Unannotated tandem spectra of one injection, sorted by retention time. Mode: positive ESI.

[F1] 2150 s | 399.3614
326.181	6
311.298	8
298.312	8
297.299	30
296.295	100
284.261	6
283.267	25
239.229	5
220.110	10
212.013	8
205.953	5
190.064	7
172.107	6
171.991	10
160.089	7
158.094	14
157.099	15
153.960	7
150.109	6
136.984	5
135.044	8
116.875	5
111.111	9
110.102	7
109.101	28
102.090	11
101.046	6
100.112	8

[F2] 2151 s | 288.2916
215.260	18
214.257	25
206.112	20
175.090	11
172.996	14
170.991	19
156.099	13
154.994	9
153.960	17
136.984	9
135.022	11
134.973	11
130.071	19
129.043	22
127.078	16
126.101	10
120.947	11
120.103	56
115.976	16
113.882	12
109.967	21
108.966	14
106.062	11
105.064	11
103.091	9
102.094	100
101.025	67
100.918	21

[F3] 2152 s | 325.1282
258.154	31
256.075	45
233.125	40
192.979	28
186.217	100
185.209	37
183.075	23
176.919	38
174.101	47
164.905	25
163.977	55
160.886	47
158.978	50
156.981	21
149.908	42
148.857	37
142.078	49
138.980	93
130.065	29
126.919	48
126.879	36
125.022	42
122.976	26
120.084	36
119.084	56
116.068	29
115.967	37
110.978	52

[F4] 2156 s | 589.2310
517.234	14
477.273	25
403.210	14
377.208	11
361.197	13
325.126	100
321.189	12
310.326	19
309.329	12
297.820	13
289.160	19
283.269	14
282.271	13
281.295	36
270.272	13
253.109	15
209.076	11
200.974	13
192.178	13
188.030	13
186.018	11
185.121	11
160.070	15
151.022	12
133.097	22
125.061	16
119.083	24
107.085	17

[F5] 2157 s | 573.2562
573.256	100
502.237	5
501.232	12
485.204	2
344.138	6
343.138	34
325.127	2
271.117	4
253.107	2

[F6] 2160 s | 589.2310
523.281	17
521.327	21
519.248	61
430.207	20
370.269	16
365.212	25
341.134	19
325.129	100
311.301	19
310.337	19
282.278	27
281.298	23
271.125	31
240.901	22
236.909	23
233.049	16
227.126	20
225.023	17
211.092	24
201.173	19
186.214	16
143.120	20
142.936	28
137.132	49
125.061	20
124.999	16
110.059	21
106.988	23

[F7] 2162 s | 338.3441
298.352	33
280.096	45
266.160	39
248.982	56
212.940	27
200.925	59
180.959	25
178.979	31
172.992	35
161.973	25
159.045	39
155.990	45
150.987	25
150.903	45
150.828	31
135.118	47
126.059	100
122.967	27
121.103	88
119.088	26
118.884	29
114.971	47
114.090	90
113.976	25
107.085	90
105.070	49
102.092	71
100.075	35

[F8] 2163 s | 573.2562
573.255	100
503.243	1
502.238	3
501.234	15
485.208	2
345.148	2
344.142	7
343.138	30
325.127	2
289.129	1
271.117	5
253.108	1

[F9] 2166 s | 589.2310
408.103	56
369.243	34
341.093	34
326.129	36
325.134	100
319.186	33
311.328	33
309.332	44
293.163	58
290.949	32
288.175	42
287.118	35
281.300	61
277.194	34
271.106	40
270.949	42
260.048	36
253.093	39
225.923	35
199.955	32
197.121	37
194.048	44
183.062	32
171.989	36
163.004	33
124.049	33
123.117	38
117.074	56

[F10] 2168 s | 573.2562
573.255	100
502.237	4
501.235	13
485.195	2
345.147	1
344.143	5
343.137	30
325.126	3
271.115	3

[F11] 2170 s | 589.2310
554.867	13
544.397	16
521.338	13
503.338	13
394.683	13
361.142	17
358.141	14
325.126	100
324.936	14
311.297	16
310.331	27
309.329	25
305.016	18
286.222	13
243.123	24
235.093	13
233.908	14
229.039	21
203.106	20
198.895	17
173.003	14
160.974	34
132.083	26
129.067	18
129.034	13
111.041	23
109.100	13
107.049	18

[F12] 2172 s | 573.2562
573.256	100
503.237	1
502.238	4
501.236	10
485.201	2
344.143	6
343.139	32
325.127	2
271.117	5
253.101	1

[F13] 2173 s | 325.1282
281.300	14
217.914	19
200.926	14
198.134	25
186.870	17
186.224	100
185.101	21
179.091	27
176.137	20
171.866	15
169.870	13
169.067	21
158.887	19
158.060	13
156.970	15
156.828	44
150.834	18
149.130	12
131.973	13
129.927	23
129.033	13
122.867	26
120.951	16
120.874	27
116.874	19
115.960	13
113.970	31
102.017	21

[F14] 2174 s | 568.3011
565.372	5
524.342	5
396.376	5
360.359	6
360.162	11
343.141	6
325.139	6
305.181	5
290.161	6
285.178	6
273.057	8
263.150	4
236.039	5
232.959	6
227.935	5
217.955	9
207.843	6
203.078	5
181.081	7
155.038	5
152.016	4
148.933	4
144.936	5
143.073	7
140.054	5
139.997	8
128.082	5
100.047	100

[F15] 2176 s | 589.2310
554.878	27
543.387	52
519.239	36
417.959	20
411.259	22
365.183	22
326.124	20
325.126	79
311.310	25
309.322	29
298.136	17
282.280	35
281.293	30
279.943	28
271.222	18
270.955	18
239.095	21
234.895	100
232.897	23
219.004	21
213.113	34
207.040	19
171.063	36
136.052	21
122.036	18
121.061	18
111.078	26
109.100	30

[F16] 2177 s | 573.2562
573.255	100
502.239	3
501.232	14
485.197	1
344.147	5
343.138	30
325.130	2
271.115	3
253.103	2

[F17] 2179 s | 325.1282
308.303	30
188.103	61
185.921	54
185.217	31
177.910	39
173.968	99
170.994	42
164.998	43
154.976	27
153.020	44
150.826	79
149.000	57
146.962	75
146.100	43
133.097	47
128.913	27
127.984	41
125.100	29
118.872	97
115.996	32
114.969	79
110.080	100
109.124	27
109.100	51
107.090	27
102.092	33
101.026	81
100.955	35

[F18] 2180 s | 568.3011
381.902	6
368.180	7
351.144	8
349.030	9
326.234	7
325.130	8
318.273	10
309.285	8
293.114	9
292.166	7
283.258	6
282.816	7
278.914	7
272.118	7
267.171	6
245.979	9
226.926	10
215.032	11
212.916	11
193.072	7
192.935	7
183.172	9
176.957	8
164.922	6
153.087	7
132.987	11
122.066	9
100.047	100

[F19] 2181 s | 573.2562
573.255	100
502.241	3
501.233	13
485.208	2
457.204	1
344.141	6
343.139	29
325.131	2
271.117	4
253.106	2

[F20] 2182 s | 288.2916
231.078	14
216.262	24
215.259	11
214.253	19
209.063	11
187.109	26
172.027	19
168.980	19
162.964	16
158.101	22
156.096	22
146.917	19
145.981	21
145.078	13
144.936	23
140.980	27
136.050	11
132.878	11
126.919	41
120.106	100
118.084	52
113.966	38
112.972	16
110.956	75
108.962	35
105.067	31
105.032	13
102.091	63

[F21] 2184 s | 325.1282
272.128	58
254.093	28
227.151	26
190.068	44
186.216	69
175.074	62
174.864	29
168.002	55
167.085	100
153.069	43
152.832	31
151.963	84
150.127	46
148.986	36
147.107	52
136.859	61
132.942	35
127.097	43
125.106	33
122.043	32
121.867	46
120.864	46
118.873	60
117.961	52
117.052	30
116.875	29
107.032	65
102.967	25

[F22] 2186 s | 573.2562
573.255	100
502.235	3
501.234	15
485.202	2
413.179	1
344.142	6
343.139	31
325.130	3
271.113	4
253.106	1

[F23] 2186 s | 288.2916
279.226	4
249.182	5
214.249	23
211.150	8
208.123	6
197.125	9
185.909	5
178.127	10
165.019	5
158.093	4
156.093	13
146.121	8
145.081	9
140.976	10
139.109	12
133.969	5
127.922	6
125.104	9
123.115	10
121.103	37
120.103	87
118.080	19
116.088	16
113.973	11
109.015	4
108.961	10
107.087	21
102.093	100

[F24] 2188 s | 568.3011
485.257	16
461.185	7
437.300	6
403.205	6
378.940	10
367.140	6
325.128	18
298.122	9
270.284	8
267.156	7
262.982	8
255.215	6
230.946	8
210.919	11
189.804	10
176.932	7
176.017	8
164.096	7
162.963	9
149.126	6
142.131	8
133.097	11
130.155	7
129.067	9
114.095	8
103.036	7
101.054	8
100.047	100

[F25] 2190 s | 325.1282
240.252	15
225.170	17
212.096	23
200.973	15
192.088	16
190.791	14
186.220	69
174.923	19
167.084	66
156.979	24
156.817	16
150.962	16
141.103	25
139.918	13
136.962	37
136.854	12
135.032	16
131.087	41
127.876	28
126.878	24
123.061	36
122.868	14
120.089	46
116.880	100
111.093	17
106.969	17
101.964	43
100.985	12

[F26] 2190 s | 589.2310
521.224	29
520.256	34
502.393	33
461.301	37
360.333	29
354.777	28
325.130	100
312.318	30
310.341	33
309.329	75
291.114	55
289.121	29
283.293	40
282.290	38
280.148	29
272.213	29
271.179	28
271.110	51
270.276	28
256.894	33
250.955	33
244.937	33
236.140	28
234.902	83
232.899	71
215.034	34
202.123	35
174.952	31

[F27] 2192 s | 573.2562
573.255	100
502.236	5
501.233	15
485.197	2
344.143	4
343.138	32
325.130	2
271.117	4
253.105	2

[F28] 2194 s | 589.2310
573.273	26
503.406	28
443.202	57
410.984	27
407.828	33
347.183	25
325.132	100
310.303	28
309.321	60
284.325	24
281.294	32
280.164	25
253.111	27
232.993	26
217.112	24
183.119	33
175.068	52
165.128	25
165.084	34
164.020	49
160.953	24
158.963	50
142.937	38
136.109	34
124.026	27
118.076	34
108.949	23
106.086	25

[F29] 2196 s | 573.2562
573.256	100
502.238	5
501.233	14
485.199	2
345.141	1
344.143	5
343.138	25
325.126	2
271.117	3
265.986	1
253.110	1
111.044	1

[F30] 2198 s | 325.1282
268.127	54
236.998	33
190.924	23
188.013	25
186.218	91
178.903	62
177.044	20
174.988	35
171.046	36
170.864	52
166.975	29
154.829	32
152.830	32
147.101	45
138.973	26
133.100	32
132.084	42
126.881	32
120.868	100
118.872	56
116.871	34
115.050	41
112.074	26
111.076	27
111.030	61
105.030	31
104.046	34
100.921	38

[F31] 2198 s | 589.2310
556.369	29
492.149	39
444.219	27
431.335	29
331.151	38
325.131	100
313.193	30
310.324	82
309.330	84
294.873	36
271.120	55
270.274	46
250.031	38
215.260	30
204.975	28
201.052	25
195.115	29
184.905	30
165.083	26
164.118	26
149.101	33
142.937	26
139.001	39
137.048	32
137.018	38
111.077	26
100.971	31
100.047	37

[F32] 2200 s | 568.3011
523.476	7
483.291	6
469.335	5
421.214	5
410.179	6
365.803	6
339.298	9
325.129	15
312.160	6
311.298	5
283.258	8
277.128	7
275.025	7
270.276	9
254.075	8
251.964	7
243.155	11
225.142	8
215.126	6
199.811	5
190.911	20
185.156	6
177.084	7
176.857	5
143.067	6
109.070	8
106.085	23
100.048	100

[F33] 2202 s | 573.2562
573.256	100
502.241	3
501.232	14
495.334	1
485.201	1
455.331	2
413.179	1
344.142	4
343.139	31
325.131	2
271.117	5
253.109	1
142.937	1

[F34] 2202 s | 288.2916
272.103	10
261.136	7
230.067	15
217.095	9
215.257	8
214.258	30
212.237	5
190.154	9
173.125	13
172.873	7
168.073	12
161.036	9
145.005	12
142.912	12
130.063	10
127.041	12
122.090	7
120.105	48
119.070	15
118.091	20
114.965	5
112.972	30
111.962	6
108.989	5
108.961	15
103.089	9
102.091	100
100.952	21

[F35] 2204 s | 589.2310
531.266	22
473.334	24
381.205	19
375.229	20
368.813	29
365.062	26
343.135	18
325.125	100
311.316	22
310.300	55
301.876	31
293.964	22
289.131	42
282.281	31
281.290	18
265.148	19
253.040	41
240.803	18
209.009	49
206.991	29
201.148	32
194.927	32
191.097	22
185.080	38
178.122	24
165.019	20
158.995	19
130.081	34

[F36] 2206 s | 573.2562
573.255	100
502.236	3
501.234	13
495.328	1
485.197	2
456.339	1
455.337	4
413.183	1
344.145	3
343.138	27
325.129	2
271.114	4
253.107	1
142.938	1

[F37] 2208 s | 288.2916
214.253	20
188.799	16
174.092	15
172.929	23
165.955	9
160.863	9
156.963	20
154.003	11
144.914	8
142.972	15
140.918	9
139.917	8
129.022	12
127.921	20
124.990	8
123.113	18
122.980	24
120.103	62
118.094	26
115.922	10
114.964	32
113.054	8
112.966	23
111.960	18
110.971	20
108.964	34
103.929	20
102.091	100

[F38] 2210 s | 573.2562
573.256	100
502.235	5
501.234	15
455.340	3
345.148	1
344.141	5
343.138	33
325.125	2
271.117	4
253.109	1

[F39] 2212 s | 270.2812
223.149	24
213.236	26
212.241	88
197.137	42
181.102	27
164.088	32
160.054	25
155.081	42
154.900	23
152.978	30
147.077	23
145.057	100
143.924	94
139.913	99
136.888	56
129.939	22
121.965	26
119.952	69
119.088	65
116.913	30
115.958	27
114.984	47
110.962	58
109.965	84
108.966	22
100.952	40
100.909	24
100.079	74

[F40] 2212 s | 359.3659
271.277	7
270.283	20
213.242	5
212.236	10
147.121	13
146.118	100
104.107	5
102.092	27

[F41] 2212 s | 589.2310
589.237	61
583.380	29
547.305	35
519.314	30
519.249	27
505.313	23
397.313	25
360.156	27
325.124	100
313.033	23
310.335	52
282.276	43
271.113	50
256.922	31
250.887	26
245.031	31
193.090	32
193.026	26
174.982	25
157.080	31
155.994	29
146.120	36
133.088	44
123.111	28
122.926	46
109.102	30
106.085	79
104.109	38

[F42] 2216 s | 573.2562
573.256	100
502.237	4
501.232	14
485.200	1
457.210	1
455.336	1
345.152	1
344.142	6
343.137	31
325.124	2
271.118	4
253.106	2

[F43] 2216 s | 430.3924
313.304	4
312.301	32
311.298	100
125.093	4
109.102	11

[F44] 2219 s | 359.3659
271.287	3
270.280	17
212.240	11
147.122	11
146.118	100
102.092	19

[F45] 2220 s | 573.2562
573.255	100
502.238	3
501.236	13
485.203	2
344.142	4
343.138	29
325.127	2
271.118	4
253.101	1

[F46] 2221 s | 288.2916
216.115	15
215.260	27
209.081	19
182.965	19
179.013	16
175.065	15
161.062	17
160.918	29
151.003	24
148.953	22
142.979	20
141.915	20
138.973	19
133.061	92
130.044	22
128.923	17
120.100	100
114.963	46
113.909	20
112.967	43
110.959	99
109.964	49
108.960	44
106.963	17
103.097	20
103.052	38
102.093	98
100.952	22

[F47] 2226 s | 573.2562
573.256	100
503.240	1
502.234	5
501.235	12
485.203	2
345.145	1
344.142	4
343.139	34
325.129	3
271.117	5
216.912	1

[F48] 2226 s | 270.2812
222.989	10
214.252	12
212.241	68
180.126	9
177.913	13
176.122	11
154.906	12
150.965	22
146.110	11
141.065	10
139.973	23
139.917	13
129.069	14
128.908	14
125.033	17
121.093	20
112.969	13
110.968	20
110.098	18
109.961	12
109.104	13
109.048	15
108.963	100
102.935	24
102.091	36
101.022	19
100.962	10
100.075	21

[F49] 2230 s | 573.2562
573.256	100
502.236	3
501.233	11
485.200	2
457.200	1
413.187	1
344.143	5
343.138	24
325.128	3
271.116	5
253.107	2

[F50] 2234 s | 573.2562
573.256	100
503.237	2
502.238	3
501.232	13
485.206	2
345.143	1
344.143	4
343.138	29
325.123	3
289.137	1
271.117	3
253.110	1
216.998	1
203.077	1
160.868	1

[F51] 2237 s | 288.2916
246.850	7
214.249	19
202.082	8
183.960	21
179.083	7
160.872	9
156.829	8
155.963	10
143.923	8
140.975	11
132.877	8
130.913	8
126.916	65
120.104	64
119.951	8
116.878	16
114.966	23
114.877	8
113.876	8
112.960	7
110.961	12
109.964	44
108.962	100
103.099	13
102.913	8
102.091	67
100.935	9
100.914	8

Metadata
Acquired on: 6530 QTOF/MS
Sample: run type: blank
Dataset: sildenafil citrate in vitro metabolism data at human, rat, mouse, monkey, dog microsome
Tags: sildenafil, liver microsome, metabolite, metabolism
Repository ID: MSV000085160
